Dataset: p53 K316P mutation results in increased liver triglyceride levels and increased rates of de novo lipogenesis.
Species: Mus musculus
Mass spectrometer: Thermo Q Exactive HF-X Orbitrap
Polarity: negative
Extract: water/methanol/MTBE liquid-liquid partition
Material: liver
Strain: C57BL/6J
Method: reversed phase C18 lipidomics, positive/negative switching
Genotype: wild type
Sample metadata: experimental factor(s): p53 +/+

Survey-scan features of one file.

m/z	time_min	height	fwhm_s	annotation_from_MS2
514.285	1.14	8.1e7	7
512.269	1.14	7.9e6	7
496.274	1.14	1.6e6	6
498.290	1.16	1.0e7	8
267.074	1.16	2.5e6	6
582.273	1.16	2.5e6	6
598.247	1.16	1.7e6	6
367.106	1.21	1.8e6	15
407.281	1.42	1.7e6	23
265.148	1.49	3.0e6	18
265.148	1.98	3.8e6	28
293.180	1.98	1.6e6	42
311.169	2.06	2.7e6	24
325.185	2.17	1.8e6	42
612.332	2.33	3.2e6	19
552.311	2.33	1.6e6	19	C29H47NO7P-
524.279	2.44	1.8e6	19	LPE 22:6, C27H44NO7P [M-H]-
588.332	2.46	6.1e6	19	LPC 20:4, C28H50NO7P [M+HCOO]-
528.310	2.49	3.5e6	19	C27H47NO7P-
564.331	2.57	1.1e7	19	LPC 18:2, C26H50NO7P [M+HCOO]-
504.310	2.57	6.6e6	19	C25H47NO7P-
500.279	2.62	2.1e6	17
566.347	3.36	3.3e6	25	LPC 18:1, C26H52NO7P [M+HCOO]-
540.331	3.42	4.0e7	18
480.310	3.42	3.9e7	18
255.233	3.42	2.1e6	19
1035.665	3.42	2.0e6	11
681.297	3.50	2.6e6	21
573.391	3.56	2.6e6	20
513.370	3.56	2.1e6	20
506.326	3.58	2.6e6	22
452.279	3.61	6.3e6	18	LPE 16:0, C21H44NO7P [M-H]-
485.338	3.74	4.9e6	19
478.294	3.76	3.3e6	18	LPE 18:1, C23H46NO7P [M-H]-
599.321	4.04	3.1e6	19	LPI 18:0, C27H53O12P [M-H]-
568.363	4.74	3.6e7	16
508.341	4.74	3.3e7	16	C25H51NO7P-
303.233	4.74	5.1e6	11
1091.726	4.74	2.4e6	9
265.148	4.76	1.5e7	27
293.180	4.76	6.0e6	27
325.185	4.76	5.2e6	17
311.169	4.76	4.4e6	17
339.200	4.76	3.8e6	17
283.265	4.76	2.1e6	17
321.211	4.76	1.7e6	19
309.174	4.78	3.1e6	29
353.201	4.78	2.2e6	19
480.310	4.97	1.3e7	17
596.335	5.96	1.7e6	8
596.394	6.14	1.7e6	13	LPC 20:0, C28H58NO7P [M+HCOO]-
465.305	6.23	1.7e7	14
736.520	6.61	5.6e6	14
762.536	6.61	1.5e6	9
564.345	7.00	3.2e6	12
815.488	7.00	1.7e6	17
865.504	7.25	3.8e7	11
933.491	7.25	2.4e6	11
605.407	7.34	1.8e6	11
841.504	7.50	7.5e6	11	C48H75O10P [M-H]-
867.519	7.55	3.0e6	11
764.552	7.64	6.5e6	11
817.505	7.66	3.6e7	11
885.492	7.66	2.3e6	11	C47H75NaO12P-
867.520	7.88	4.6e6	8
793.504	7.90	6.9e6	10
843.520	7.90	2.5e6	13
819.520	7.95	1.9e6	9
604.463	7.98	3.1e6	10
769.504	8.07	1.1e7	8
822.531	8.07	2.7e6	8
854.500	8.09	3.0e6	10
872.546	8.14	5.5e6	15
812.526	8.14	1.7e6	12
869.535	8.17	1.9e6	9
795.520	8.29	2.0e6	9
618.479	8.31	2.4e6	10
819.520	8.36	2.1e7	10	PG 40:7, C46H77O10P [M-H]-
784.494	8.36	1.1e7	10	PE 40:9, C45H72NO8P [M-H]-
830.500	8.36	4.0e6	11
574.452	8.36	1.8e6	19
852.482	8.36	1.6e6	13
845.536	8.38	1.9e6	11
848.547	8.41	2.5e7	9
788.526	8.41	8.1e6	9
881.520	8.41	4.9e6	10	PI 38:6, C47H79O13P [M-H]-
799.534	8.43	2.1e6	18
855.504	8.46	2.2e6	9
734.478	8.50	1.6e6	9	C41H70NO8P [M-H]-
834.509	8.52	1.6e6	8
898.562	8.55	2.1e7	7	C50H80NO8P [M+HCOO]-
822.533	8.55	6.8e6	8
838.541	8.55	6.3e6	7
857.520	8.55	5.0e6	10	PI 36:4, C45H79O13P [M-H]-
821.535	8.55	3.5e6	13
824.546	8.57	7.9e7	8	PC 36:5, C44H78NO8P [M+HCOO]-
764.525	8.57	2.6e7	8
1604.091	8.57	3.7e6	7
892.533	8.57	2.5e6	8
1678.109	8.57	1.5e6	6
795.520	8.59	7.4e6	7
1628.091	8.59	2.2e6	7
806.499	8.59	1.6e6	14
848.546	8.62	3.7e7	10	PC 38:7, C46H78NO8P [M+HCOO]-
788.525	8.62	1.2e7	10
916.534	8.64	1.5e6	10
771.519	8.75	1.8e7	8
942.550	8.78	3.2e6	8
864.533	8.78	1.5e6	10
874.562	8.80	1.1e8	8
814.541	8.80	3.3e7	8
810.510	8.80	9.3e6	8	PE 42:10, C47H74NO8P [M-H]-
1704.125	8.80	4.8e6	7
734.478	8.80	2.3e6	10
736.494	8.82	1.9e7	8	PE 36:5, C41H72NO8P [M-H]-
881.520	8.82	1.9e7	8	PI 38:6, C47H79O13P [M-H]-
798.531	8.82	6.0e6	8
588.468	8.82	5.1e6	8
1566.054	8.82	2.1e6	7
812.551	8.82	1.6e6	7
1590.055	8.85	3.4e6	7
760.493	8.87	6.6e7	8	C43H72NO8P [M-H]-
828.481	8.87	3.4e6	12
1540.040	8.87	3.2e6	7
907.536	8.87	2.4e6	8
824.546	8.89	4.6e7	8	C44H78NO8P [M+HCOO]-
764.525	8.89	1.7e7	8
745.551	8.89	4.4e6	8
685.530	8.89	3.5e6	8
892.532	8.91	1.7e6	7
848.546	8.94	1.4e7	8
821.535	8.94	3.3e6	8
627.501	8.94	1.5e6	7
797.536	8.96	2.8e6	8
806.499	8.98	3.4e7	9
774.530	8.98	1.5e7	7	C40H76NO8P [M+HCOO]-
719.467	8.98	3.6e6	11
900.577	8.98	3.2e6	9
854.497	8.98	2.2e6	7
629.516	8.98	1.7e6	7
786.509	9.00	7.0e7	9	C45H74NO8P [M-H]-
714.509	9.00	6.0e6	7
836.546	9.03	7.1e6	7
832.515	9.03	3.7e6	16
1612.059	9.03	2.1e6	8
850.562	9.05	2.0e8	8
790.541	9.05	6.1e7	8
1656.124	9.05	9.6e6	7
1592.070	9.05	5.9e6	7
218.749	9.05	2.4e6	9
857.520	9.07	2.6e8	8
800.546	9.07	8.7e7	12	C42H78NO8P [M+HCOO]-
740.525	9.07	3.4e7	12	C41H76NO8P [M-H]-
1606.107	9.07	9.4e6	8
1663.082	9.07	9.0e6	7
1613.064	9.07	6.1e6	8
1542.055	9.07	3.2e6	12
1689.096	9.07	2.9e6	5
918.549	9.07	2.6e6	8
925.506	9.07	1.8e6	9
218.753	9.07	1.8e6	11
1716.045	9.07	1.8e6	7
1630.110	9.09	2.6e6	9
1556.092	9.09	2.2e6	9
862.563	9.09	2.2e6	11
883.536	9.11	1.2e8	9	PI 38:5, C47H81O13P [M-H]-
1639.078	9.11	3.6e6	8
824.547	9.14	6.2e7	8
736.494	9.14	5.0e7	8	PE 36:5, C41H72NO8P [M-H]-
764.525	9.14	2.1e7	8
1580.091	9.14	3.3e6	7
1492.039	9.14	3.0e6	7
1516.038	9.14	2.9e6	8
1604.090	9.14	1.8e6	4
760.494	9.16	1.8e7	8
823.551	9.18	4.8e6	7
909.552	9.18	2.1e6	9
833.520	9.20	9.0e7	8	PI 34:2, C43H79O13P [M-H]-
812.524	9.20	4.9e6	7	PE 42:9, C47H76NO8P [M-H]-
769.503	9.20	4.8e6	8	PG 36:4, C42H75O10P [M-H]-
894.549	9.20	3.4e6	9
1632.119	9.20	2.4e6	13
826.562	9.22	2.7e8	8
766.540	9.22	9.2e7	8
1608.122	9.22	2.1e7	7
1615.079	9.22	5.2e6	7
1641.093	9.22	2.2e6	13
1676.110	9.22	1.8e6	5
859.535	9.25	4.0e7	9	PI 36:3, C45H81O13P [M-H]-
1564.061	9.25	2.8e6	7
1659.142	9.25	1.5e6	5
782.499	9.27	3.0e7	11
748.493	9.27	1.0e7	7
1544.071	9.27	9.6e6	7
695.466	9.27	4.6e6	11	PA 36:4, C39H69O8P [M-H]-
816.559	9.27	2.2e6	7
762.509	9.29	1.0e8	8	PE 38:6, C43H74NO8P [M-H]-
812.548	9.29	1.0e7	7
808.514	9.29	6.7e6	12
733.551	9.29	4.0e6	7
752.525	9.29	3.7e6	8
1526.025	9.29	1.8e6	7
1494.053	9.29	1.6e6	12
712.493	9.31	2.7e7	8	PE 34:3, C39H72NO8P [M-H]-
774.507	9.31	5.7e6	8
830.497	9.31	4.0e6	8
673.530	9.31	3.3e6	7
789.527	9.31	2.3e6	7
838.562	9.33	6.3e6	8
778.541	9.33	2.1e6	8
745.504	9.36	7.9e7	8	C40H75O10P [M-H]-
736.494	9.36	3.7e7	8
804.482	9.36	2.2e6	8
773.535	9.38	1.0e7	7	PG 36:2, C42H79O10P [M-H]-
815.532	9.38	3.3e6	7
1519.058	9.38	2.5e6	18
1492.034	9.38	1.5e6	7
800.546	9.40	8.3e7	7
740.524	9.40	3.1e7	8
1568.071	9.40	3.5e6	8
1557.093	9.40	2.8e6	4
1551.067	9.40	2.5e6	5
1556.089	9.40	1.8e6	4
1606.106	9.42	2.2e7	5
1544.070	9.44	1.1e7	8
788.550	9.44	7.4e6	7
918.549	9.44	5.2e6	11
850.090	9.44	3.9e6	7
1632.122	9.44	3.3e6	12
1665.095	9.44	1.7e6	5
850.562	9.47	1.0e9	8
790.540	9.47	3.2e8	8
1656.124	9.47	1.7e8	7
851.011	9.47	6.0e6	8
1594.100	9.47	4.0e6	10
728.524	9.47	4.0e6	9
840.533	9.47	3.2e6	12
792.495	9.47	2.1e6	9
790.941	9.47	1.7e6	12
719.466	9.47	1.7e6	12
1682.139	9.49	3.3e7	7
1518.054	9.49	3.4e6	20
1724.111	9.49	2.6e6	8
876.577	9.51	1.3e8	8
816.556	9.51	4.2e7	9
1709.155	9.51	2.5e6	8
1620.115	9.51	1.9e6	14
738.509	9.53	2.1e8	5
712.493	9.53	1.0e8	5	PE 34:3, C39H72NO8P [M-H]-
771.519	9.53	5.0e7	6	PG 36:3, C42H77O10P [M-H]-
871.535	9.53	4.9e7	5
745.504	9.53	2.0e7	6
724.493	9.53	1.9e7	4
736.494	9.53	1.1e7	6	PE 36:5, C41H72NO8P [M-H]-
799.550	9.53	9.5e6	5
897.551	9.53	7.3e6	8	PI 39:5, C48H83O13P [M-H]-
770.514	9.53	4.9e6	6
754.542	9.53	3.3e6	12
602.483	9.53	2.9e6	4
786.510	9.53	2.9e6	5
823.550	9.53	2.4e6	6
760.493	9.53	2.1e6	5
820.515	9.53	1.9e6	14
778.538	9.53	1.5e6	6
750.509	9.55	5.0e7	5	C42H74NO8P [M-H]-
265.148	9.55	1.8e7	6
808.514	9.55	1.1e7	8
869.556	9.55	8.3e6	5
293.180	9.55	7.0e6	6
814.564	9.55	6.5e6	9
797.534	9.55	4.9e6	9
311.169	9.55	3.2e6	5
397.227	9.55	2.6e6	6
806.499	9.55	2.6e6	6
857.519	9.55	2.0e6	6
833.520	9.55	1.8e6	6
740.548	9.57	2.3e8	6
844.549	9.57	6.4e6	5
733.504	9.57	4.6e6	5
886.554	9.57	4.4e6	15
309.174	9.57	4.0e6	5
325.185	9.57	3.4e6	6
353.201	9.57	3.2e6	5
902.593	9.60	9.1e6	6	C50H84NO8P [M+HCOO]-
776.522	9.60	4.9e6	6
909.552	9.64	6.2e7	8	PI 40:6, C49H83O13P [M-H]-
1568.072	9.64	1.5e7	6
830.497	9.64	8.9e6	6	C44H74NNaO10P-
762.510	9.66	1.2e9	8
1526.025	9.66	1.1e8	6
796.518	9.66	2.0e6	9
762.128	9.68	6.8e6	9
327.233	9.68	5.5e6	9
452.279	9.68	2.7e6	9
1544.072	9.70	1.7e8	8
1552.040	9.70	2.0e7	8
826.133	9.70	3.9e6	8
1494.058	9.70	3.1e6	9
255.233	9.70	2.1e6	20
826.563	9.72	7.8e8	9
788.526	9.72	2.3e8	8	PE 40:7, C45H76NO8P [M-H]-
1608.123	9.72	1.0e8	7
766.541	9.74	2.7e8	9
1570.087	9.74	6.5e7	8
1634.139	9.74	4.2e7	6
1465.077	9.74	6.5e6	6
716.525	9.74	5.3e6	9
1558.109	9.74	4.1e6	5
1578.057	9.74	3.0e6	7
852.578	9.77	2.0e8	6
792.557	9.77	6.1e7	6
747.567	9.77	5.0e7	6
687.546	9.77	4.6e7	6
776.547	9.77	1.4e7	9
1529.131	9.77	1.3e7	5
1596.103	9.77	8.9e6	6
1660.156	9.77	5.3e6	5
1491.092	9.77	3.5e6	5
894.549	9.77	2.5e6	10
1616.093	9.79	1.0e7	5
856.512	9.79	2.3e6	5
834.531	9.81	1.9e8	5
1584.122	9.81	2.4e7	6
747.499	9.81	2.1e7	5
878.593	9.81	1.1e7	5	C48H84NO8P [M+HCOO]-
814.540	9.81	8.1e6	5
1592.092	9.83	1.4e7	5
1520.071	9.83	1.4e7	5
864.578	9.83	4.2e6	14
1668.114	9.83	3.3e6	5
743.486	9.85	4.5e6	8	C40H72O10P-
1622.132	9.85	1.8e6	10
885.551	9.87	1.4e9	6
802.562	9.87	9.1e8	9
742.541	9.87	3.4e8	9
1560.123	9.87	2.0e8	8
1643.113	9.87	1.1e8	6
1772.108	9.87	1.2e7	6
1501.105	9.87	3.9e6	5
1586.136	9.89	3.3e7	9
1669.128	9.89	1.1e7	8
911.567	9.89	7.9e6	8	PI 40:5, C49H85O13P [M-H]-
218.744	9.89	6.2e6	10
279.233	9.89	4.4e6	9
865.581	9.89	2.9e6	12
802.163	9.91	3.7e6	6
1496.071	9.94	8.5e7	5
1625.064	9.94	7.5e6	5
738.509	9.96	4.9e8	6
1522.087	9.96	6.4e7	8
1478.023	9.96	2.2e7	5
1651.080	9.96	5.4e6	6
303.233	9.96	5.0e6	6
806.497	9.96	4.2e6	6
764.525	9.98	5.3e8	8
747.520	9.98	8.9e7	8
1504.040	9.98	3.9e7	6
1530.056	9.98	2.6e7	5
1548.101	9.98	1.6e7	10
1546.087	9.98	6.9e6	8
1513.048	9.98	2.7e6	6
1572.104	10.00	5.8e6	6
797.537	10.00	5.2e6	5
832.513	10.00	5.2e6	8
1601.066	10.00	2.7e6	5
861.552	10.02	1.8e8	6
852.578	10.02	4.2e7	8
790.540	10.02	2.0e7	8	PE 40:6, C45H78NO8P [M-H]-
792.556	10.02	1.5e7	8
1568.092	10.02	8.8e6	5
1619.111	10.02	5.3e6	6
698.559	10.02	3.0e6	5
850.562	10.02	2.5e6	10
1578.065	10.02	2.1e6	4
810.531	10.04	2.7e8	11	C44H77NO10P-
723.499	10.04	3.0e7	11	PA 38:4, C41H73O8P [M-H]-
1636.153	10.04	2.4e6	4
828.578	10.06	2.6e8	8
768.556	10.06	8.8e7	8	C43H80NO8P [M-H]-
746.515	10.06	4.4e7	6
1612.153	10.06	1.2e7	6
1594.107	10.06	1.1e7	6
837.548	10.06	5.1e6	13
1530.087	10.06	4.7e6	4
689.561	10.06	3.7e6	6
218.740	10.06	3.2e6	33
1638.167	10.06	2.7e6	5
896.566	10.06	2.4e6	7
1498.087	10.08	3.6e7	6
776.523	10.08	1.8e7	6	PE 39:6, C44H76NO8P [M-H]-
1472.072	10.08	8.1e6	9
797.606	10.08	6.4e6	6
749.583	10.08	4.7e6	7
1454.022	10.08	3.0e6	6
1557.103	10.08	2.1e6	9
714.509	10.10	5.1e8	7	PE 34:2, C39H74NO8P [M-H]-
1430.025	10.10	2.7e7	5
1525.105	10.10	1.6e7	7
772.530	10.10	9.5e6	7
575.540	10.10	8.6e6	6
